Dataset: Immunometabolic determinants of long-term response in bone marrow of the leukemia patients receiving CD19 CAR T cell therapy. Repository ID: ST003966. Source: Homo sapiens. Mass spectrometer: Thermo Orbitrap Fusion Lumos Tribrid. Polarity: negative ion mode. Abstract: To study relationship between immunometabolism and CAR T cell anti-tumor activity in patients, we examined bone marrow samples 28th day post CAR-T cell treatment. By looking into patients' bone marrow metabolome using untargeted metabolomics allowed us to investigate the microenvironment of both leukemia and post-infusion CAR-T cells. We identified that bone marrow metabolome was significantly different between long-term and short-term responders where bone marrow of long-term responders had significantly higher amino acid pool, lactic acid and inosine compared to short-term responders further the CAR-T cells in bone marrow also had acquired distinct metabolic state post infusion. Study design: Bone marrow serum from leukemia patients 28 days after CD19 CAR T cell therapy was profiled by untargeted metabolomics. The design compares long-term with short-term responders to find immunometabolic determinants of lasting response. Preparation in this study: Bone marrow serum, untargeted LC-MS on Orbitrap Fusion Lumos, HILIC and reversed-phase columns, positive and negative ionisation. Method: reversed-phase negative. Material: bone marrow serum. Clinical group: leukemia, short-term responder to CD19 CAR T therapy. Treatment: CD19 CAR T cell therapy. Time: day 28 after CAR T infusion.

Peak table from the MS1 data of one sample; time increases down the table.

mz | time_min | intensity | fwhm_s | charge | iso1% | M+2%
103.205 | 0.98 | 3.4e5 | 3 | - | - | -
562.898 | 0.98 | 3.3e5 | 4 | - | - | -
1093.465 | 0.98 | 3.2e5 | 3 | - | - | -
417.049 | 0.98 | 3.1e5 | 5 | - | - | -
1039.306 | 0.99 | 1.3e6 | 4 | 2 | 90 | -
1046.790 | 0.99 | 1.1e6 | 4 | 1 | 65 | -
1047.472 | 0.99 | 1.0e6 | 3 | - | - | -
1073.299 | 0.99 | 1.0e6 | 3 | 2 | 88 | -
1099.306 | 0.99 | 9.7e5 | 5 | 2 | 83 | -
843.330 | 0.99 | 9.7e5 | 3 | 2 | 75 | -
1070.136 | 0.99 | 9.3e5 | 4 | - | - | -
1133.299 | 0.99 | 9.1e5 | 3 | 2 | 108 | -
1024.808 | 0.99 | 9.1e5 | 3 | - | - | -
741.349 | 0.99 | 8.7e5 | 3 | - | - | -
877.324 | 0.99 | 8.0e5 | 3 | - | - | -
1336.760 | 0.99 | 7.9e5 | 3 | - | - | -
1310.753 | 0.99 | 7.5e5 | 2 | - | - | -
1115.460 | 0.99 | 7.4e5 | 3 | - | - | -
1276.759 | 0.99 | 7.1e5 | 4 | - | - | -
1141.286 | 0.99 | 7.1e5 | 3 | 2 | 97 | -
1098.123 | 0.99 | 5.9e5 | 3 | - | - | -
1002.147 | 0.99 | 5.9e5 | 3 | - | - | -
1081.287 | 0.99 | 5.8e5 | 3 | - | - | -
1201.287 | 0.99 | 5.6e5 | 3 | - | - | -
1013.299 | 0.99 | 5.5e5 | 3 | - | - | -
518.895 | 0.99 | 5.3e5 | 3 | - | - | -
586.882 | 0.99 | 4.8e5 | 2 | - | - | -
1093.132 | 0.99 | 4.7e5 | 2 | - | - | -
850.898 | 0.99 | 4.4e5 | 2 | - | - | -
745.866 | 0.99 | 4.2e5 | 5 | - | - | -
816.904 | 0.99 | 4.1e5 | 3 | - | - | -
1378.740 | 0.99 | 3.8e5 | 2 | - | - | -
1065.145 | 0.99 | 3.7e5 | 3 | - | - | -
1048.142 | 0.99 | 3.6e5 | 2 | - | - | -
1114.779 | 0.99 | 1.1e6 | 3 | - | - | -
623.394 | 0.99 | 9.7e5 | 5 | 2 | 43 | -
756.986 | 0.99 | 9.7e5 | 5 | - | - | -
1087.473 | 0.99 | 9.2e5 | 4 | - | - | -
1216.759 | 0.99 | 9.2e5 | 5 | - | - | -
1138.123 | 0.99 | 8.3e5 | 4 | - | - | -
178.295 | 0.99 | 7.4e5 | 6 | - | - | -
979.305 | 0.99 | 7.4e5 | 2 | 2 | 102 | -
979.485 | 0.99 | 6.9e5 | 3 | 3 | 109 | -
1302.764 | 0.99 | 6.8e5 | 4 | - | - | -
809.337 | 0.99 | 6.7e5 | 6 | - | - | -
1183.449 | 0.99 | 6.6e5 | 5 | - | - | -
484.871 | 0.99 | 6.1e5 | 5 | - | - | -
774.924 | 0.99 | 5.5e5 | 3 | - | - | -
1007.472 | 0.99 | 5.2e5 | 3 | - | - | -
1075.461 | 0.99 | 5.2e5 | 3 | - | - | -
1209.274 | 0.99 | 4.8e5 | 3 | - | - | -
707.356 | 0.99 | 4.5e5 | 3 | - | - | -
631.381 | 0.99 | 4.4e5 | 3 | - | - | -
552.858 | 1.00 | 1.3e6 | 4 | - | - | -
264.934 | 1.00 | 1.2e6 | 5 | - | - | -
670.686 | 1.03 | 9.4e5 | 2 | - | - | -
282.778 | 1.04 | 1.3e6 | 2 | - | - | -
154.881 | 1.04 | 1.3e6 | 4 | - | - | -
376.896 | 1.04 | 1.3e6 | 2 | - | - | -
460.648 | 1.04 | 1.3e6 | 2 | - | - | -
286.772 | 1.04 | 1.2e6 | 2 | - | - | -
357.839 | 1.04 | 1.2e6 | 2 | - | - | -
458.651 | 1.04 | 9.2e5 | 2 | - | - | -
462.645 | 1.04 | 8.9e5 | 2 | - | - | -
183.963 | 1.04 | 7.9e5 | 2 | - | - | -
355.842 | 1.04 | 7.8e5 | 2 | - | - | -
260.999 | 1.04 | 7.6e5 | 3 | - | - | -
344.731 | 1.04 | 7.4e5 | 2 | - | - | -
322.932 | 1.04 | 7.4e5 | 2 | - | - | -
297.883 | 1.04 | 6.9e5 | 2 | - | - | -
400.693 | 1.04 | 6.9e5 | 2 | - | - | -
402.690 | 1.04 | 6.8e5 | 2 | - | - | -
415.798 | 1.04 | 6.7e5 | 2 | - | - | -
132.030 | 1.04 | 6.5e5 | 2 | - | - | -
342.734 | 1.04 | 6.4e5 | 3 | - | - | -
274.792 | 1.04 | 6.2e5 | 2 | - | - | -
214.837 | 1.04 | 5.3e5 | 2 | - | - | -
332.751 | 1.04 | 5.0e5 | 2 | - | - | -
178.879 | 1.04 | 4.2e5 | 2 | - | - | -
410.742 | 1.04 | 3.7e5 | 2 | - | - | -
468.701 | 1.04 | 3.5e5 | 2 | - | - | -
404.687 | 1.04 | 3.5e5 | 2 | - | - | -
582.557 | 1.04 | 3.4e5 | 2 | - | - | -
346.728 | 1.04 | 3.1e5 | 2 | - | - | -
204.005 | 1.05 | 1.3e6 | 2 | - | - | -
128.035 | 1.05 | 8.3e5 | 2 | - | - | -
158.847 | 1.05 | 7.2e5 | 5 | - | - | -
283.945 | 1.05 | 5.1e5 | 2 | - | - | -
344.019 | 1.05 | 4.5e5 | 3 | - | - | -
227.984 | 1.05 | 4.5e5 | 2 | - | - | -
166.833 | 1.05 | 4.2e5 | 4 | - | - | -
118.051 | 1.05 | 4.0e5 | 2 | - | - | -
168.028 | 1.05 | 3.9e5 | 2 | - | - | -
199.794 | 1.05 | 2.3e5 | 3 | - | - | -
429.907 | 1.05 | 2.2e5 | 2 | - | - | -
181.839 | 1.06 | 8.5e5 | 10 | - | - | -
146.082 | 1.06 | 8.2e5 | 2 | - | - | -
196.075 | 1.06 | 7.4e5 | 2 | - | - | -
286.060 | 1.06 | 7.1e5 | 3 | - | - | -
332.948 | 1.06 | 6.4e5 | 3 | - | - | -
127.870 | 1.06 | 6.2e5 | 10 | - | - | -
108.902 | 1.06 | 5.5e5 | 5 | - | - | -
110.899 | 1.06 | 4.2e5 | 5 | - | - | -
203.844 | 1.06 | 3.6e5 | 12 | - | - | -
285.942 | 1.06 | 3.6e5 | 2 | - | - | -
343.901 | 1.06 | 3.5e5 | 2 | - | - | -
401.860 | 1.06 | 2.8e5 | 2 | - | - | -
399.863 | 1.06 | 2.8e5 | 2 | - | - | -
290.006 | 1.06 | 2.7e5 | 2 | - | - | -
199.814 | 1.06 | 2.4e5 | 10 | - | - | -
234.044 | 1.06 | 2.4e5 | 2 | - | - | -
193.036 | 1.06 | 2.4e5 | 4 | - | - | -
459.819 | 1.06 | 2.2e5 | 2 | - | - | -
210.065 | 1.06 | 2.2e5 | 3 | - | - | -
226.816 | 1.06 | 2.1e5 | 3 | - | - | -
292.003 | 1.06 | 2.1e5 | 2 | - | - | -
259.808 | 1.06 | 2.0e5 | 2 | - | - | -
257.811 | 1.06 | 1.9e5 | 2 | - | - | -
276.960 | 1.06 | 1.9e5 | 3 | - | - | -
341.895 | 1.07 | 1.4e6 | 2 | - | - | -
232.047 | 1.07 | 6.2e5 | 2 | - | - | -
330.950 | 1.07 | 6.2e5 | 3 | - | - | -
272.992 | 1.07 | 5.3e5 | 3 | - | - | -
197.817 | 1.07 | 4.6e5 | 10 | - | - | -
343.892 | 1.07 | 3.8e5 | 2 | - | - | -
217.020 | 1.07 | 3.6e5 | 2 | - | - | -
274.989 | 1.07 | 3.2e5 | 3 | - | - | -
409.987 | 1.07 | 3.0e5 | 3 | - | - | -
347.965 | 1.07 | 2.6e5 | 2 | - | - | -
349.962 | 1.07 | 2.5e5 | 2 | - | - | -
407.921 | 1.07 | 2.3e5 | 2 | - | - | -
334.945 | 1.07 | 2.1e5 | 3 | - | - | -
688.885 | 1.07 | 2.1e5 | 3 | - | - | -
686.888 | 1.07 | 2.1e5 | 3 | - | - | -
307.915 | 1.07 | 1.9e5 | 3 | - | - | -
219.866 | 1.08 | 8.8e5 | 3 | - | - | -
221.864 | 1.08 | 8.5e5 | 3 | - | - | -
277.033 | 1.08 | 4.5e5 | 4 | - | - | -
217.017 | 1.08 | 4.0e5 | 4 | - | - | -
223.861 | 1.08 | 3.4e5 | 3 | - | - | -
467.946 | 1.08 | 3.0e5 | 3 | - | - | -
465.949 | 1.08 | 2.8e5 | 2 | - | - | -
217.047 | 1.08 | 2.7e5 | 3 | - | - | -
350.031 | 1.08 | 2.4e5 | 3 | - | - | -
407.990 | 1.08 | 2.3e5 | 3 | - | - | -
178.858 | 1.08 | 2.2e5 | 5 | - | - | -
165.041 | 1.09 | 8.4e5 | 3 | - | - | -
250.094 | 1.09 | 7.2e5 | 3 | - | - | -
308.052 | 1.09 | 5.4e5 | 3 | - | - | -
236.866 | 1.09 | 2.4e5 | 9 | - | - | -
130.051 | 1.09 | 2.2e5 | 3 | - | - | -
366.011 | 1.09 | 2.2e5 | 3 | - | - | -
257.055 | 1.09 | 2.1e5 | 3 | - | - | -
423.033 | 1.09 | 2.1e5 | 3 | - | - | -
368.008 | 1.09 | 1.9e5 | 2 | - | - | -
307.115 | 1.10 | 9.5e5 | 3 | 1 | 11 | -
137.892 | 1.10 | 7.1e5 | 5 | - | - | -
203.799 | 1.10 | 6.9e5 | 10 | - | - | -
365.074 | 1.10 | 5.4e5 | 3 | - | - | -
258.983 | 1.10 | 4.0e5 | 3 | - | - | -
159.879 | 1.10 | 2.5e5 | 11 | - | - | -
368.060 | 1.11 | 1.3e6 | 3 | 1 | 11 | 9
156.926 | 1.11 | 7.3e5 | 11 | - | - | -
390.042 | 1.11 | 6.2e5 | 3 | - | - | -
130.062 | 1.11 | 6.1e5 | 2 | - | - | -
212.887 | 1.11 | 4.8e5 | 10 | - | - | -
214.885 | 1.11 | 3.1e5 | 8 | - | - | -
412.024 | 1.11 | 3.0e5 | 3 | - | - | -
157.037 | 1.11 | 2.8e5 | 3 | - | - | -
188.021 | 1.11 | 2.7e5 | 2 | - | - | -
138.876 | 1.11 | 2.1e5 | 7 | - | - | -
136.918 | 1.11 | 2.0e5 | 10 | - | - | -
377.086 | 1.12 | 1.2e6 | 3 | 1 | 14 | 34
259.023 | 1.12 | 2.7e5 | 11 | - | - | -
252.945 | 1.12 | 2.0e5 | 3 | - | - | -
243.756 | 1.13 | 8.8e5 | 7 | - | - | -
239.761 | 1.13 | 6.6e5 | 7 | - | - | -
132.947 | 1.13 | 5.5e5 | 10 | - | - | -
272.843 | 1.13 | 3.8e5 | 10 | - | - | -
250.948 | 1.13 | 2.9e5 | 3 | - | - | -
245.753 | 1.13 | 2.3e5 | 7 | - | - | -
254.989 | 1.13 | 2.0e5 | 3 | - | - | -
447.064 | 1.14 | 1.3e6 | 3 | 1 | 14 | 8
241.758 | 1.14 | 1.3e6 | 6 | - | - | -
469.046 | 1.14 | 5.0e5 | 3 | 1 | 16 | -
237.015 | 1.14 | 3.2e5 | 4 | - | - | -
527.004 | 1.14 | 2.4e5 | 3 | - | - | -
197.822 | 1.14 | 2.2e5 | 9 | - | - | -
195.825 | 1.14 | 1.9e5 | 9 | - | - | -
196.812 | 1.15 | 1.4e6 | 10 | - | - | -
296.087 | 1.15 | 1.2e6 | 3 | 1 | 9 | -
354.046 | 1.15 | 3.8e5 | 3 | - | - | -
160.062 | 1.15 | 3.2e5 | 2 | - | - | -
124.992 | 1.15 | 2.1e5 | 5 | - | - | -
159.860 | 1.16 | 5.1e5 | 10 | - | - | -
211.831 | 1.16 | 2.3e5 | 10 | - | - | -
165.844 | 1.16 | 1.9e5 | 10 | - | - | -
539.140 | 1.17 | 1.0e6 | 4 | 1 | 20 | 31
157.863 | 1.17 | 9.2e5 | 11 | - | - | -
125.873 | 1.17 | 8.6e5 | 10 | - | - | -
161.850 | 1.17 | 6.1e5 | 10 | - | - | -
163.847 | 1.17 | 5.6e5 | 10 | - | - | -
209.809 | 1.17 | 4.8e5 | 5 | - | - | -
207.812 | 1.17 | 3.4e5 | 5 | - | - | -
211.806 | 1.17 | 2.4e5 | 5 | - | - | -
597.099 | 1.17 | 2.1e5 | 4 | 1 | 22 | 68
249.015 | 1.18 | 7.0e5 | 4 | - | - | -
162.978 | 1.18 | 6.0e5 | 3 | - | - | -
105.020 | 1.18 | 5.8e5 | 5 | - | - | -
207.004 | 1.18 | 3.2e5 | 4 | - | - | -
154.899 | 1.18 | 3.1e5 | 12 | - | - | -
251.012 | 1.18 | 2.0e5 | 3 | - | - | -
215.869 | 1.19 | 3.7e5 | 5 | - | - | -
197.800 | 1.19 | 3.7e5 | 6 | - | - | -
196.843 | 1.19 | 3.3e5 | 3 | - | - | -
164.839 | 1.19 | 2.4e5 | 9 | - | - | -
217.866 | 1.19 | 2.3e5 | 5 | - | - | -
125.018 | 1.20 | 9.4e5 | 3 | - | - | -
264.058 | 1.20 | 4.5e5 | 3 | - | - | -
169.008 | 1.20 | 4.4e5 | 3 | - | - | -
228.081 | 1.20 | 3.4e5 | 3 | - | - | -
577.827 | 1.20 | 2.3e5 | 5 | - | - | -
308.099 | 1.20 | 2.2e5 | 8 | - | - | -
112.986 | 1.21 | 1.0e6 | 7 | - | - | -
439.928 | 1.21 | 6.5e5 | 5 | - | - | -
434.949 | 1.21 | 5.7e5 | 8 | 1 | 19 | -
490.911 | 1.21 | 5.3e5 | 4 | 1 | 19 | 63
192.060 | 1.21 | 3.2e5 | 5 | - | - | -
499.069 | 1.21 | 3.2e5 | 3 | - | - | -
197.023 | 1.21 | 2.6e5 | 6 | - | - | -
521.912 | 1.21 | 2.2e5 | 8 | - | - | -
521.866 | 1.21 | 2.2e5 | 5 | - | - | -
494.952 | 1.21 | 2.0e5 | 3 | - | - | -
701.192 | 1.21 | 1.9e5 | 5 | - | - | -
411.043 | 1.22 | 1.1e6 | 6 | 1 | 13 | -
414.988 | 1.22 | 1.0e6 | 5 | 1 | 12 | 33
433.025 | 1.22 | 9.5e5 | 5 | 1 | 12 | -
455.007 | 1.22 | 5.4e5 | 5 | - | - | -
463.954 | 1.22 | 5.2e5 | 8 | - | - | -
173.093 | 1.22 | 4.5e5 | 3 | - | - | -
389.061 | 1.22 | 3.8e5 | 2 | - | - | -
149.009 | 1.22 | 3.5e5 | 3 | - | - | -
399.958 | 1.22 | 3.0e5 | 9 | - | - | -
474.944 | 1.22 | 2.4e5 | 5 | - | - | -
703.035 | 1.22 | 2.1e5 | 8 | - | - | -
379.972 | 1.22 | 2.1e5 | 13 | - | - | -
304.034 | 1.22 | 2.1e5 | 3 | - | - | -
329.040 | 1.23 | 1.2e6 | 5 | - | - | -
132.900 | 1.23 | 1.1e6 | 7 | - | - | -
671.103 | 1.23 | 1.0e6 | 8 | 1 | 23 | -
269.076 | 1.23 | 6.5e5 | 9 | - | - | -
693.084 | 1.23 | 5.5e5 | 6 | 1 | 26 | -
225.086 | 1.23 | 5.4e5 | 8 | - | - | -
115.921 | 1.23 | 4.7e5 | 5 | - | - | -
472.947 | 1.23 | 4.5e5 | 4 | - | - | -
371.024 | 1.23 | 4.4e5 | 4 | - | - | -
450.965 | 1.23 | 4.1e5 | 5 | - | - | -
643.110 | 1.23 | 3.7e5 | 10 | - | - | -
665.092 | 1.23 | 3.6e5 | 9 | - | - | -
203.104 | 1.23 | 3.6e5 | 11 | - | - | -
100.934 | 1.23 | 3.4e5 | 5 | - | - | -
715.067 | 1.23 | 2.4e5 | 4 | - | - | -
452.962 | 1.23 | 2.4e5 | 5 | - | - | -
144.924 | 1.23 | 2.4e5 | 5 | - | - | -
687.072 | 1.23 | 2.3e5 | 11 | - | - | -
747.095 | 1.23 | 2.0e5 | 8 | - | - | -
985.176 | 1.23 | 1.9e5 | 2 | - | - | -
461.910 | 1.24 | 8.6e5 | 6 | - | - | -
437.931 | 1.24 | 8.3e5 | 6 | 1 | 19 | -
176.837 | 1.24 | 5.3e5 | 4 | - | - | -
154.869 | 1.24 | 3.7e5 | 6 | - | - | -
156.866 | 1.24 | 2.7e5 | 5 | - | - | -
258.982 | 1.24 | 2.4e5 | 3 | - | - | -
173.843 | 1.24 | 2.0e5 | 4 | - | - | -
175.840 | 1.24 | 2.0e5 | 8 | - | - | -
138.890 | 1.24 | 1.9e5 | 8 | - | - | -
376.976 | 1.25 | 6.9e5 | 3 | 1 | 32 | 80
168.836 | 1.25 | 6.7e5 | 3 | - | - | -
172.831 | 1.25 | 5.7e5 | 3 | - | - | -
517.871 | 1.25 | 5.0e5 | 5 | - | - | -
519.868 | 1.25 | 4.9e5 | 5 | - | - | -
255.060 | 1.25 | 4.3e5 | 13 | - | - | -
432.937 | 1.25 | 3.5e5 | 3 | - | - | -
434.934 | 1.25 | 3.0e5 | 2 | - | - | -
260.980 | 1.25 | 2.6e5 | 4 | - | - | -
436.933 | 1.25 | 2.1e5 | 2 | - | - | -
162.842 | 1.25 | 2.0e5 | 4 | - | - | -
374.979 | 1.26 | 1.3e6 | 3 | - | - | -
340.001 | 1.26 | 1.1e6 | 9 | 1 | 18 | -
170.833 | 1.26 | 1.1e6 | 3 | - | - | -
667.070 | 1.26 | 6.7e5 | 5 | 1 | 25 | 58
645.088 | 1.26 | 5.4e5 | 6 | 1 | 22 | 105
124.991 | 1.26 | 3.6e5 | 3 | - | - | -
632.205 | 1.26 | 3.5e5 | 3 | - | - | -
411.971 | 1.26 | 2.8e5 | 6 | - | - | -
177.041 | 1.26 | 2.7e5 | 9 | - | - | -
129.019 | 1.26 | 2.6e5 | 4 | - | - | -
699.998 | 1.26 | 2.6e5 | 6 | - | - | -
174.829 | 1.26 | 2.3e5 | 3 | - | - | -
724.013 | 1.26 | 2.0e5 | 8 | - | - | -
430.958 | 1.26 | 2.0e5 | 8 | - | - | -
689.065 | 1.27 | 1.0e6 | 11 | - | - | -
412.966 | 1.27 | 6.4e5 | 15 | - | - | -
290.089 | 1.27 | 4.3e5 | 3 | - | - | -
672.062 | 1.27 | 4.0e5 | 11 | - | - | -
287.052 | 1.27 | 3.5e5 | 3 | - | - | -
432.978 | 1.27 | 3.5e5 | 9 | - | - | -
733.029 | 1.27 | 3.0e5 | 12 | - | - | -
433.953 | 1.27 | 2.7e5 | 9 | - | - | -
430.988 | 1.27 | 2.6e5 | 8 | - | - | -
691.006 | 1.27 | 2.4e5 | 6 | - | - | -
504.085 | 1.27 | 2.2e5 | 3 | - | - | -
747.047 | 1.27 | 2.1e5 | 11 | - | - | -
729.013 | 1.27 | 2.1e5 | 4 | - | - | -
454.959 | 1.27 | 2.0e5 | 11 | - | - | -
725.114 | 1.27 | 2.0e5 | 8 | - | - | -
778.024 | 1.27 | 2.0e5 | 9 | - | - | -
408.976 | 1.27 | 1.9e5 | 15 | - | - | -
482.102 | 1.28 | 6.1e5 | 4 | - | - | -
207.051 | 1.28 | 4.6e5 | 5 | - | - | -
300.039 | 1.28 | 2.5e5 | 4 | - | - | -
547.151 | 1.28 | 1.9e5 | 10 | - | - | -
151.007 | 1.29 | 5.3e5 | 3 | - | - | -
132.030 | 1.29 | 2.1e5 | 5 | - | - | -
119.035 | 1.30 | 1.2e6 | 4 | - | - | -
291.064 | 1.30 | 1.1e6 | 11 | - | - | -
702.032 | 1.30 | 6.7e5 | 9 | - | - | -
165.040 | 1.30 | 6.4e5 | 9 | - | - | -
972.141 | 1.30 | 4.6e5 | 6 | 1 | 37 | -
159.114 | 1.30 | 3.4e5 | 11 | - | - | -
256.015 | 1.30 | 2.9e5 | 13 | - | - | -
434.973 | 1.30 | 2.9e5 | 9 | - | - | -
964.148 | 1.30 | 2.6e5 | 5 | - | - | -
291.114 | 1.30 | 2.5e5 | 11 | - | - | -
301.008 | 1.30 | 2.5e5 | 13 | - | - | -
756.043 | 1.30 | 2.3e5 | 7 | - | - | -
994.125 | 1.30 | 2.3e5 | 6 | 1 | 46 | -
343.963 | 1.30 | 2.3e5 | 4 | - | - | -
157.098 | 1.30 | 2.1e5 | 11 | - | - | -
985.129 | 1.30 | 2.0e5 | 11 | 1 | 44 | -
638.091 | 1.30 | 1.9e5 | 8 | - | - | -
389.051 | 1.30 | 9.2e5 | 8 | 1 | 13 | -
583.174 | 1.30 | 8.6e5 | 7 | 1 | 25 | -
412.991 | 1.30 | 7.0e5 | 7 | 1 | 20 | -
291.099 | 1.30 | 6.1e5 | 11 | - | - | -
343.970 | 1.30 | 6.0e5 | 13 | - | - | -
705.061 | 1.30 | 5.4e5 | 6 | 1 | 37 | -
950.158 | 1.30 | 4.8e5 | 6 | 1 | 38 | -
941.163 | 1.30 | 4.3e5 | 8 | 1 | 49 | -
919.228 | 1.30 | 3.4e5 | 6 | 1 | 40 | -
941.212 | 1.30 | 2.8e5 | 6 | 1 | 40 | -
564.170 | 1.30 | 2.6e5 | 3 | - | - | -
995.077 | 1.30 | 2.5e5 | 9 | - | - | -
621.126 | 1.30 | 2.4e5 | 8 | - | - | -
418.964 | 1.30 | 2.2e5 | 9 | - | - | -
683.079 | 1.31 | 1.2e6 | 6 | 1 | 31 | 14
735.990 | 1.31 | 4.6e5 | 5 | - | - | -
469.069 | 1.31 | 2.4e5 | 2 | - | - | -
634.091 | 1.31 | 1.9e5 | 9 | - | - | -
661.097 | 1.32 | 1.1e6 | 6 | 1 | 32 | 14
710.980 | 1.32 | 8.7e5 | 9 | 1 | 38 | -
115.004 | 1.32 | 6.1e5 | 5 | - | - | -
173.009 | 1.32 | 5.1e5 | 5 | - | - | -
681.053 | 1.32 | 4.9e5 | 10 | - | - | -
1016.057 | 1.32 | 2.7e5 | 8 | 1 | 63 | -
639.094 | 1.32 | 2.6e5 | 7 | 1 | 41 | 34
469.941 | 1.32 | 2.4e5 | 12 | - | - | -
499.999 | 1.32 | 2.2e5 | 3 | - | - | -
718.001 | 1.32 | 2.2e5 | 14 | - | - | -
687.001 | 1.32 | 2.1e5 | 7 | - | - | -
343.003 | 1.33 | 6.3e5 | 13 | - | - | -
343.976 | 1.33 | 5.8e5 | 13 | - | - | -
411.032 | 1.33 | 4.4e5 | 8 | - | - | -
656.073 | 1.33 | 3.3e5 | 8 | - | - | -
411.983 | 1.33 | 3.3e5 | 11 | - | - | -
1003.071 | 1.33 | 2.5e5 | 6 | - | - | -
692.010 | 1.33 | 2.1e5 | 11 | - | - | -
469.022 | 1.33 | 2.0e5 | 3 | - | - | -
371.011 | 1.33 | 2.0e5 | 5 | - | - | -
626.096 | 1.34 | 1.3e6 | 10 | - | - | -
650.076 | 1.34 | 1.3e6 | 10 | 1 | 35 | 9
348.001 | 1.34 | 6.5e5 | 6 | - | - | -
994.075 | 1.34 | 5.4e5 | 7 | - | - | -
648.079 | 1.34 | 5.2e5 | 9 | - | - | -
963.146 | 1.34 | 4.1e5 | 9 | - | - | -
368.984 | 1.34 | 3.2e5 | 18 | 1 | 30 | -
679.008 | 1.34 | 2.9e5 | 11 | - | - | -
347.003 | 1.35 | 1.3e6 | 9 | - | - | -
625.096 | 1.35 | 1.2e6 | 9 | - | - | -
348.999 | 1.35 | 4.4e5 | 9 | - | - | -
443.920 | 1.35 | 3.9e5 | 11 | 1 | 21 | -
178.298 | 1.35 | 3.2e5 | 3 | - | - | -
678.008 | 1.35 | 3.1e5 | 11 | - | - | -
724.974 | 1.35 | 2.1e5 | 11 | - | - | -
696.020 | 1.35 | 2.1e5 | 13 | - | - | -
671.057 | 1.36 | 5.4e5 | 11 | - | - | -
209.030 | 1.36 | 4.1e5 | 9 | - | - | -
516.066 | 1.36 | 3.5e5 | 13 | - | - | -
248.097 | 1.36 | 2.1e5 | 11 | - | - | -
233.078 | 1.37 | 8.0e5 | 15 | - | - | -
